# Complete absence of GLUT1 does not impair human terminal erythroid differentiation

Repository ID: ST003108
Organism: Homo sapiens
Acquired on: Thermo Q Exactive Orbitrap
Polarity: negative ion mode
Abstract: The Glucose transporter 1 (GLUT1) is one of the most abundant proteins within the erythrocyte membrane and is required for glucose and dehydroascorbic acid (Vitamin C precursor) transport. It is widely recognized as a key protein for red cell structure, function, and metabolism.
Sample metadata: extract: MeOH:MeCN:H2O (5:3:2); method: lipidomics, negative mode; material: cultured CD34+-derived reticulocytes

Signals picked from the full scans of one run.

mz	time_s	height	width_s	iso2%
255.1603	288	1.2e4	6	-
189.0397	288	1.2e4	5	-
217.0713	288	1.2e4	7	-
323.1866	288	1.1e4	10	-
877.1424	288	9.9e3	3	-
331.9954	288	9.8e3	4	-
221.0244	289	1.0e5	6	-
203.0921	289	1.4e4	6	-
229.1807	289	9.6e3	7	-
222.8406	289	9.1e3	4	-
179.0133	289	3.0e4	8	-
329.0209	289	2.1e4	5	-
834.5296	289	2.1e4	6	-
247.0174	289	1.9e4	6	-
861.5483	289	9.9e3	2	-
413.9619	289	8.9e3	3	-
246.9811	289	4.1e4	8	-
410.9875	289	2.4e4	5	-
340.9406	289	1.8e4	6	-
808.5143	289	1.7e4	6	-
352.9457	289	1.5e4	7	-
254.2207	289	1.4e4	10	-
286.9740	289	1.3e4	6	-
175.0604	289	1.1e4	7	-
291.1968	289	9.7e3	7	-
243.1965	289	9.1e3	6	-
297.2800	289	9.0e3	4	-
166.0218	289	8.2e3	7	-
282.2520	290	3.8e4	10	-
328.9845	290	3.2e4	7	-
331.9590	290	1.8e4	10	-
255.2466	290	1.5e4	4	-
141.0213	290	1.3e4	4	-
277.1750	290	1.8e4	5	-
860.5453	290	1.7e4	6	-
260.1656	290	1.5e4	8	-
277.1652	290	1.1e4	8	-
355.9202	290	1.0e4	3	-
289.9485	290	9.9e3	8	-
194.0816	290	8.5e3	4	-
